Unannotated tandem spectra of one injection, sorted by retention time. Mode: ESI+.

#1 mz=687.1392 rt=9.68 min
99.0809 9
108.0836 30
117.0915 27
178.8941 10
206.1373 10
247.8308 10
293.8820 10
302.2147 9
303.1054 9
325.2119 9
379.7642 12
403.2375 11
437.2574 11
467.3058 10
490.0013 11
525.3384 9
562.3579 14
582.1567 10
647.2997 12
671.1815 11
673.4346 9
683.5018 10
683.9787 9
684.4722 10
685.3548 9
685.4384 21
685.5439 16
687.1314 100

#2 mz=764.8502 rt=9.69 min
117.0885 7
139.0671 7
185.2266 8
245.1431 8
295.2106 9
351.1724 7
359.2433 10
385.1982 7
397.2867 12
401.0705 7
434.2305 7
437.1975 7
445.3633 6
465.0024 7
562.8553 7
595.4655 10
596.4893 8
644.9472 10
675.8143 7
701.9569 10
713.8480 8
716.4913 9
726.4410 8
733.4589 8
761.0148 14
762.5142 14
763.2360 17
764.8444 100

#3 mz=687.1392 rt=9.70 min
79.0547 9
117.0871 13
117.0997 10
176.1385 8
177.1232 10
184.0683 10
215.1466 9
247.1612 9
274.8576 8
279.8632 9
331.2141 10
345.2742 8
386.7827 9
403.2494 17
404.2498 16
433.2537 10
447.4119 11
519.3712 9
555.8747 11
581.4995 11
587.4886 10
634.9445 10
648.6084 8
683.4851 9
685.3519 12
685.4526 39
685.5750 11
687.1379 100

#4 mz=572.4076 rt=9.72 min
113.0601 7
123.0397 9
157.1261 7
177.1130 6
179.1422 7
194.9842 8
211.0862 9
219.1359 8
239.0781 7
262.9696 8
295.1590 8
301.1850 11
310.0938 7
342.1058 7
357.2389 8
399.2586 7
413.3637 7
438.7819 8
509.8503 7
513.3782 7
520.4104 7
535.9018 8
569.2947 9
569.4373 9
570.3729 8
570.4774 7
570.8589 11
572.4111 100

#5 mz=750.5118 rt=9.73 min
99.0817 12
123.0839 11
198.1279 9
244.1643 10
264.1724 11
286.8581 12
301.1998 10
307.9604 12
338.2253 11
419.3173 12
437.7933 11
511.8279 9
525.3351 14
537.2695 9
560.1848 9
563.3752 11
591.3760 11
626.8959 10
669.0385 13
692.4940 10
707.9729 10
733.7518 11
742.8812 10
747.5242 11
747.9996 24
748.5482 10
748.8416 12
750.5054 100

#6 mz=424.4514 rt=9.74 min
79.0211 7
82.9448 7
123.0369 13
124.0854 7
129.9877 5
137.0532 7
150.9864 6
153.0490 7
156.1090 6
173.0769 6
175.0606 7
193.0879 7
196.0333 6
238.0801 7
244.9063 5
296.1565 6
297.2588 6
307.1453 7
333.9655 7
351.2112 7
361.9583 7
368.0359 7
368.3271 6
388.0284 5
405.1952 7
409.2944 8
419.2878 7
424.4534 100

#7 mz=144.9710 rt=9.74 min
121.9651 100
123.9634 6
131.9608 40
133.9588 3

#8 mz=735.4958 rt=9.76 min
117.0905 33
137.1043 11
153.0489 14
174.0726 12
175.1287 12
182.9771 14
212.8770 17
251.1298 12
267.1659 17
286.8559 23
364.1833 12
409.2657 13
410.2715 17
447.3201 14
460.3063 13
483.0500 12
487.3116 12
513.4169 15
523.3808 20
525.3586 19
525.8399 12
628.0353 18
666.3574 14
718.4031 20
720.5279 15
731.9169 14
733.5122 97
735.4948 100

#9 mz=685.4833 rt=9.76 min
117.0915 45
133.0885 34
166.1265 40
180.0927 37
193.1513 34
230.1977 43
235.0935 46
267.1780 55
305.8758 49
312.9398 33
351.1891 35
353.3465 35
364.2491 38
405.3520 38
429.7821 44
430.2807 48
435.2952 41
496.0004 39
547.3378 55
554.3678 100
563.3881 44
621.4328 56
649.3755 40
661.0438 45
667.5183 35
682.2381 37
683.9672 33
685.4846 79

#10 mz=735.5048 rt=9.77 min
117.0910 32
158.1186 13
173.0761 15
174.0849 13
175.1377 15
186.1267 17
221.1397 13
226.0470 16
279.1952 13
286.8556 13
350.2233 14
363.2294 13
367.2881 14
440.8220 18
466.9807 18
478.0702 16
570.4372 15
658.4719 14
677.0620 16
702.4462 16
713.5594 15
731.9929 16
732.1675 14
732.5898 13
733.2318 16
733.5038 91
733.8543 15
735.5085 100

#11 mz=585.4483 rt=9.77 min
80.9498 7
124.0817 8
174.1273 5
193.1214 5
208.8881 8
248.8598 6
265.1434 5
289.9408 5
303.0623 6
331.9526 5
361.2220 5
362.0157 5
398.7661 5
415.1012 7
420.1003 5
428.1672 5
457.1890 6
458.2368 5
501.3176 6
509.2455 7
521.0005 5
525.2996 8
529.3855 7
558.0143 10
559.0338 7
576.7414 6
583.3627 11
585.4464 100

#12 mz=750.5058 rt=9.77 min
103.0098 8
113.0595 8
157.1190 8
209.0770 8
215.1350 11
233.1665 12
254.1484 10
255.0188 8
273.1855 10
285.1693 11
380.3237 9
389.2565 9
389.8938 8
390.3112 13
431.2620 8
513.3373 8
534.7865 9
554.8906 8
585.4562 10
612.4243 14
613.4717 8
701.4743 14
720.1699 8
747.6016 13
747.6725 8
748.5314 16
748.8649 18
750.5109 100

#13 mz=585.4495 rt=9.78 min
131.9916 2
194.0927 2
211.0990 2
227.1236 2
242.8379 2
246.9244 2
261.1152 2
280.9747 2
309.9545 4
327.1438 2
329.9635 4
332.9436 2
354.0148 2
370.1379 2
418.3250 3
465.2628 3
525.3268 2
529.3882 2
530.4628 2
531.3864 2
543.8743 2
551.3973 2
558.0129 3
582.8024 2
583.2944 3
583.4081 2
583.4863 3
585.4479 100

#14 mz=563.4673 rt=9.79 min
85.1022 9
115.9621 9
149.0906 10
153.0564 16
174.0865 10
181.1189 12
203.1688 17
209.1172 100
216.9352 10
219.0972 8
237.1130 26
253.2615 9
279.1203 8
281.2926 24
282.2794 37
283.2828 12
293.1693 10
319.1586 9
395.1718 15
507.3500 8
507.4037 40
508.4014 12
560.4637 8
560.8594 13
561.0420 10
561.3939 36
561.4503 10
563.4665 44

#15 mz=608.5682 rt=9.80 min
82.0360 7
114.0980 7
125.0922 10
133.9727 5
188.9996 8
195.0724 9
209.0247 9
229.0416 7
282.2787 100
283.2838 16
299.3058 6
342.3428 8
351.1700 7
352.3255 24
353.3438 7
355.2667 6
370.3168 11
408.7575 6
519.3161 6
562.5673 8
569.2128 6
580.5784 16
589.8946 6
605.4426 7
605.6447 6
606.4744 6
606.6125 8
608.5724 13

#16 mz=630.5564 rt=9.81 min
99.0824 4
113.0702 6
171.0330 6
175.0727 8
219.0606 4
221.1098 5
239.0885 4
240.0892 5
243.1799 6
249.1396 7
255.1182 5
266.8271 5
273.0079 4
309.3210 4
316.9424 5
335.1082 8
397.2157 4
432.3384 4
433.2575 4
474.7973 4
525.3830 6
574.2393 5
610.8918 4
614.6760 4
619.0140 6
627.4124 11
627.4840 7
630.5530 100

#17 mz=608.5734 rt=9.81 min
153.0084 6
153.1346 6
211.9111 6
215.0902 8
227.1284 8
230.1144 8
236.1313 7
282.2795 100
322.1730 6
353.3278 6
360.3257 9
373.2361 7
377.2151 6
396.1710 6
467.2907 9
509.4241 6
555.9863 11
559.2153 6
572.4176 9
580.5839 15
590.5637 12
591.4182 9
594.2452 8
605.1387 9
605.4491 10
606.4077 15
606.5659 13
608.5689 36

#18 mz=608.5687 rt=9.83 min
163.9050 7
216.1225 9
282.2786 100
293.1715 7
295.1096 7
300.1502 8
320.8183 7
323.1375 7
343.3461 8
352.3322 28
353.3375 8
367.1436 8
368.7519 7
370.3397 6
385.1893 10
387.2912 7
389.1841 8
403.3660 8
459.2785 6
499.0648 6
544.2159 10
549.2425 7
580.5713 15
590.5576 13
605.4226 19
605.5057 10
606.4290 18
608.5750 24

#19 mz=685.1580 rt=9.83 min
137.0542 47
156.9449 43
157.1355 41
175.1330 53
186.1243 32
206.1406 33
244.1624 40
253.1003 36
267.1803 33
312.2291 38
325.2146 35
325.2446 35
334.1624 32
335.1356 34
349.1867 42
409.2382 51
563.3669 64
577.0861 35
618.5281 44
649.3804 36
680.7493 42
681.4466 40
681.5325 55
682.1976 33
682.5674 100
683.3557 66
683.4464 35
683.5560 49

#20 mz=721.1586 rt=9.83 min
80.9494 6
83.0840 6
139.1181 6
163.1087 8
166.1256 7
215.1381 6
266.1484 9
291.1375 6
297.1999 8
307.2691 6
329.0355 10
339.2315 6
339.8948 6
389.2651 7
402.1833 6
549.3358 8
585.3889 6
639.4460 7
663.4915 6
679.4451 8
688.6252 7
712.1506 6
717.5063 15
717.5711 7
717.8397 7
718.6469 6
718.9928 9
721.1542 100

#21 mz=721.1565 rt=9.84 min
101.0916 8
166.1248 11
180.0718 8
195.0660 8
195.1450 8
279.2062 14
338.2621 13
343.2411 8
348.9640 7
350.3089 10
353.2718 12
360.9991 8
397.9397 8
437.3069 8
460.3124 9
534.7534 10
563.3964 7
591.3010 8
605.3885 8
619.2823 8
677.2455 10
717.7336 10
717.9908 9
718.4670 14
718.6286 11
719.5056 13
719.5538 11
721.1554 100

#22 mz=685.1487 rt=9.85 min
99.0782 37
132.0843 29
157.1106 50
255.1774 29
283.3082 46
360.7425 31
371.2460 33
380.2708 31
438.2954 100
467.3079 62
480.8845 29
517.8384 27
538.0086 29
585.4571 29
617.2186 27
621.4187 30
642.4402 32
666.7177 36
668.2966 35
677.1691 26
679.4609 27
681.4636 50
682.4797 41
682.5632 47
682.9443 42
683.3275 30
683.3647 28
683.5252 32

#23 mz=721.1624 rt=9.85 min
99.0786 19
108.0825 8
113.1348 9
116.0767 12
165.1016 9
179.1135 8
195.1434 9
214.1232 12
229.1447 8
301.1902 7
305.1996 8
325.1557 9
345.8939 11
438.2892 9
460.8009 7
471.8152 8
560.4825 8
616.4348 8
652.8550 8
661.4152 7
700.1911 10
713.3052 9
717.5347 7
717.5972 11
718.5029 18
719.0067 10
719.5100 14
721.1616 100

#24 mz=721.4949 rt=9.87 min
135.0676 6
195.1488 10
201.1303 5
247.1582 6
278.9278 8
287.1567 6
293.2073 6
359.2427 7
388.2135 5
460.3023 6
514.8767 8
518.8407 5
632.4382 6
677.4852 6
696.6315 6
700.7073 6
713.3540 5
717.7511 6
717.9974 5
718.2405 8
719.0073 14
719.1194 6
719.1625 6
719.5073 12
719.5754 6
719.6487 6
719.8734 6
721.4899 100

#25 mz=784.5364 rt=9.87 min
115.0736 6
175.1311 6
237.1120 8
385.2191 10
388.2256 8
428.9238 6
468.3115 6
571.3530 6
582.8895 7
608.4684 6
615.0516 6
642.4156 5
685.4448 8
720.6929 5
726.0364 7
737.0210 6
740.0262 6
745.3900 6
766.3890 6
780.6360 6
781.3354 6
781.4465 6
781.5410 9
781.6098 6
782.0576 9
782.2171 12
783.0334 6
784.5289 100

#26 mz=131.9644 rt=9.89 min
80.9393 4
97.0088 5
99.0061 7
121.9658 100
123.9618 5
123.9752 5

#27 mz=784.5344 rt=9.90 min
117.0871 4
135.1176 4
211.0954 4
219.0601 5
275.1970 4
345.1526 5
368.3214 4
371.9369 4
409.2413 6
442.3006 4
532.8178 5
555.3798 5
601.4462 4
603.4175 4
617.0763 4
642.8962 4
643.4124 4
657.7230 5
705.4771 4
735.8215 5
773.0363 4
780.8693 5
781.4960 11
781.5803 6
782.0754 4
782.3906 5
782.5361 9
784.5344 100

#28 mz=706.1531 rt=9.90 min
101.0684 7
125.1346 8
176.7918 8
205.9830 8
233.1586 8
266.1844 10
322.9073 11
385.1812 7
385.2040 8
448.2857 9
489.2992 7
499.3639 11
505.3255 9
565.8991 8
636.4863 8
664.2115 9
667.4298 7
674.4913 12
681.4659 10
685.7070 9
686.2037 8
703.2242 7
703.4509 11
703.6406 8
703.8209 8
703.9046 10
704.5855 10
706.1459 100

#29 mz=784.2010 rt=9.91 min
119.0832 21
120.9864 26
146.9903 30
196.0558 21
223.0921 25
243.1499 24
268.1768 35
310.1409 18
363.1884 18
409.2570 26
413.0233 20
459.0841 25
470.3824 21
473.8159 19
507.3306 19
584.4660 18
613.9412 25
616.4047 21
674.9863 24
683.0027 19
685.4731 20
735.8483 18
750.4999 19
780.1894 24
781.5343 22
782.5582 36
782.6162 29
784.2017 100

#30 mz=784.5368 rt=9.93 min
80.9464 5
109.0906 6
124.0837 6
176.9805 5
248.8257 6
354.9061 8
369.2822 6
371.1068 6
375.2476 5
425.7828 5
439.7686 6
475.8212 5
513.4328 6
520.3463 5
644.4394 5
667.4566 5
720.8325 5
721.4983 7
735.3616 6
770.1998 5
781.0180 5
781.5222 12
782.0362 5
782.3287 5
782.4992 6
782.5723 5
782.8305 7
784.5348 100

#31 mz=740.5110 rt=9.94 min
132.0952 10
175.1317 24
181.0852 9
274.1591 12
333.1367 9
345.9589 10
371.7368 10
383.2202 9
401.0266 13
455.9725 10
483.1825 12
553.2559 11
569.3987 12
645.1765 11
668.4428 9
687.1344 29
715.1625 10
721.4521 10
721.4961 17
736.1791 14
736.8464 10
737.4948 14
738.0248 17
738.4855 14
738.5300 23
738.5859 14
738.7488 21
740.5119 100

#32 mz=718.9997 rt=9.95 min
172.9906 49
227.0905 41
257.0641 34
273.1854 48
301.1934 43
306.2120 43
311.2875 34
322.2023 35
329.2057 35
360.2302 39
361.3204 37
371.2376 41
373.2336 42
409.2616 35
411.2635 41
416.2615 34
437.2550 43
466.3055 37
489.3380 54
505.3332 46
548.8553 34
605.4271 37
627.4211 34
659.5167 34
678.3939 34
715.5999 41
716.4012 37
718.9987 100

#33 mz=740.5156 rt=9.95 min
101.0959 7
132.9766 8
137.1048 5
153.0491 6
224.1435 7
267.1800 6
285.0964 5
299.2203 7
311.2903 7
315.2734 5
433.7029 4
439.2710 4
507.7757 5
540.3542 5
720.8254 9
725.8820 4
736.4965 8
737.0635 4
737.1624 7
737.3790 5
737.4871 8
737.5944 7
738.0403 5
738.4802 5
738.5389 5
738.7524 22
739.0062 14
740.5128 100

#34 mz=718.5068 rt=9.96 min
206.1461 40
265.1714 43
320.8802 45
323.1993 43
325.2219 52
337.0642 37
350.2533 79
382.2094 46
385.2091 49
460.8015 40
461.2494 43
526.3308 43
564.4123 37
659.5766 37
661.4606 54
715.5817 51
715.6152 52
715.7930 76
716.5522 100
716.8272 40

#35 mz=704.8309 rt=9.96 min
99.0794 52
115.0759 72
118.9773 52
153.0552 78
186.1207 54
186.9620 63
228.8100 52
233.1790 59
248.1728 85
299.2148 72
397.1759 57
409.2603 61
442.0605 61
447.2957 76
511.1806 61
549.3719 54
670.1511 54
672.5032 54
676.9476 54
687.1365 52
691.4949 59
698.8239 72
701.8110 57
701.8438 57
702.4806 100
702.5413 67
702.6585 65
702.8767 54

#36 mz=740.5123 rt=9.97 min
117.0950 9
157.0214 8
178.9611 8
185.8937 8
186.1275 8
195.8007 9
221.1478 9
248.1304 8
261.0710 10
302.2032 13
312.3026 8
427.2625 8
521.2081 7
525.3103 10
545.1750 8
685.3906 9
687.7864 8
696.4674 8
720.8169 21
721.4763 8
724.4733 11
736.7352 7
737.2311 7
738.0138 9
738.1867 16
738.5225 12
738.7672 25
740.5065 100

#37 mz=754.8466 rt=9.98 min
206.1371 43
266.0267 23
293.1974 26
318.1758 20
320.9693 20
348.9622 20
351.2321 19
375.2162 19
404.8552 23
432.9693 21
439.2055 23
482.0702 23
495.0299 23
525.3228 23
540.3511 21
641.9279 19
671.4409 23
706.4821 36
721.8334 18
746.1407 24
750.8445 62
751.2386 36
751.5175 32
752.0348 29
752.7230 20
753.0057 79
753.2649 69
754.8466 100

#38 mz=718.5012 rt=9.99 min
81.0299 10
158.1270 9
175.1336 10
186.1235 10
247.8324 10
248.1620 10
267.1168 10
267.1732 9
280.8564 9
291.2666 10
311.2929 10
321.2126 9
365.2175 10
373.2340 14
431.2836 9
438.7626 9
447.2966 11
483.9851 9
539.3487 9
648.3130 11
663.4440 9
696.7545 13
715.3060 10
715.4956 10
715.6214 9
716.0168 17
716.5273 22
718.4994 100

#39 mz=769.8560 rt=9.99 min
103.0801 9
108.0822 11
109.0716 8
114.0970 8
198.0672 7
329.1819 9
340.2294 16
349.8915 7
375.2292 9
380.2470 8
388.2431 8
403.2076 8
416.2561 8
487.3011 7
487.3741 12
524.4450 11
525.3529 7
539.8525 7
602.9911 8
651.3268 7
696.4576 8
761.6391 8
766.5313 9
767.2743 18
767.5047 9
767.5828 10
768.2102 9
769.8613 100

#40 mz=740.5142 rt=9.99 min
89.0558 7
103.0161 10
171.0453 8
200.9732 8
211.1000 10
261.1330 11
270.7113 10
311.2993 7
318.1135 9
331.2447 10
345.9920 8
356.3618 9
377.1853 7
377.2569 9
380.2516 8
430.7661 10
471.1907 8
534.8191 11
543.3210 9
569.3197 8
682.7740 9
698.7023 10
721.1340 22
736.9708 8
738.0361 8
738.4771 14
738.7589 17
740.5111 100

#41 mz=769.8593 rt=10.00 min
110.0751 9
133.0860 8
159.1357 8
190.9946 8
195.1419 8
266.2611 8
294.1445 9
378.9305 9
389.2571 9
390.2860 11
430.2760 9
555.2777 8
575.5846 9
598.3264 8
607.3426 9
646.8967 11
649.3068 8
662.7311 12
665.4562 8
685.5017 11
753.0152 10
767.3632 13
767.5489 20
767.6214 10
767.7962 20
767.8654 16
768.2871 12
769.8632 100

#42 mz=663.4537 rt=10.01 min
181.0699 7
205.8970 7
251.0492 15
253.0963 10
254.1413 7
293.1743 7
307.1026 7
308.1175 8
327.0709 19
328.0769 7
383.1410 24
384.1447 7
439.1990 27
440.2041 13
495.2693 50
496.2805 17
497.2906 12
551.3254 51
551.3671 14
552.3291 20
603.5444 13
603.5807 8
607.3819 28
607.7421 8
608.3839 13
661.4759 18
661.6035 7
663.4587 100

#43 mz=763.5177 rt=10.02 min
89.0567 7
101.0699 100
102.0698 7
117.0910 15
175.1250 7
281.8714 11
287.0889 6
291.8463 6
302.2091 9
357.1465 6
424.8329 7
427.2848 6
467.8116 6
525.3447 6
529.4545 8
531.3801 7
553.8643 6
559.5995 7
576.0684 7
594.4285 7
665.4479 7
706.1484 22
706.4775 12
706.7729 6
707.1436 10
741.5095 6
760.0209 8
761.5581 7

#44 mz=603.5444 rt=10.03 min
123.0947 5
150.0493 3
197.0740 4
207.0948 3
223.0938 3
253.0491 4
253.1353 4
271.1187 4
278.8984 4
323.0311 4
327.0046 3
343.2582 3
437.2147 6
506.3306 4
521.3420 6
545.4650 3
586.2631 3
596.3583 6
600.9384 6
601.0197 5
601.2521 3
601.4612 5
601.9086 4
602.0336 4
603.5446 100

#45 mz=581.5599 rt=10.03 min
83.0864 9
168.1037 7
196.1382 8
197.0679 6
246.9274 7
260.9809 6
265.1341 10
277.2170 8
282.2791 100
283.2780 16
284.2667 10
287.0483 6
295.2235 6
325.3202 40
326.3109 8
343.3332 20
344.3297 8
393.2399 7
476.2304 7
483.2444 7
524.6867 6
558.0230 8
561.1268 6
562.5239 7
564.5537 11
574.0930 8
579.3533 15
581.5528 58

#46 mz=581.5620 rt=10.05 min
101.0670 5
139.1060 4
254.2528 4
280.2478 4
282.2794 100
283.2791 31
284.9577 4
290.9503 3
307.1504 4
323.1823 4
325.3228 56
326.3231 25
327.3124 6
339.8508 4
340.2990 4
343.3334 44
344.3410 16
345.3360 4
415.1210 4
519.3762 4
526.6967 5
533.1257 4
537.0300 6
563.5482 16
564.5500 9
579.4280 4
579.5361 4
581.5619 67

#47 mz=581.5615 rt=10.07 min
88.0786 4
112.0780 3
117.9588 3
241.0533 3
282.2362 3
282.2778 100
283.2809 20
284.2705 3
306.0909 2
323.1395 2
325.3202 30
326.3069 14
327.3128 3
337.1670 3
343.3315 36
344.3378 6
377.0341 3
414.0331 2
555.2569 2
563.5507 5
564.5495 7
578.5057 4
579.4120 3
579.4785 3
581.5661 70

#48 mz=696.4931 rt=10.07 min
101.0729 48
153.1145 44
157.1073 35
183.0189 41
224.1332 41
247.1653 39
262.2588 35
270.7091 39
282.2719 36
301.1247 62
336.1892 47
351.2207 38
369.0207 48
380.7387 44
389.2556 47
408.2486 35
409.2614 100
418.8024 55
429.2762 44
438.2943 41
447.3011 41
467.3005 38
525.1780 42
527.3345 39
545.3633 36
652.4387 47
693.4933 36
694.0015 53

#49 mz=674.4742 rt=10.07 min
118.9746 7
126.9708 6
138.0562 7
178.0516 7
193.1119 10
215.1454 9
267.1854 6
284.1200 9
299.7359 8
311.2941 16
311.9877 6
319.2653 6
339.1279 7
347.1521 8
371.2353 10
393.3560 6
409.2494 7
438.7954 6
439.1909 9
443.1942 6
453.2657 7
503.1267 5
671.3754 9
671.4231 15
672.3636 7
672.5328 11
672.6213 6
674.4782 100

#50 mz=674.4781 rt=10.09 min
80.9474 5
85.1025 7
127.1506 4
134.0857 4
139.0330 5
164.0737 4
177.1117 4
186.1262 4
215.1547 4
243.1521 6
282.2853 9
311.2920 6
338.2493 5
373.1451 4
391.2843 5
392.1177 4
397.2336 4
417.3102 4
601.6271 4
603.5421 14
604.5443 5
658.7845 4
670.8972 5
671.9436 4
672.1461 4
672.4438 4
672.4938 6
674.4797 100

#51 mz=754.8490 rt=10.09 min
175.0753 15
296.8706 10
304.0385 11
379.7325 11
397.9408 10
525.3222 10
526.3632 10
570.7197 14
571.3674 12
589.1896 12
603.5571 15
606.4138 12
618.7579 15
638.0975 14
674.4758 13
686.4238 16
706.1345 12
721.9909 11
736.0012 14
747.1176 11
752.5313 13
753.0218 39
753.2667 100
754.8501 75
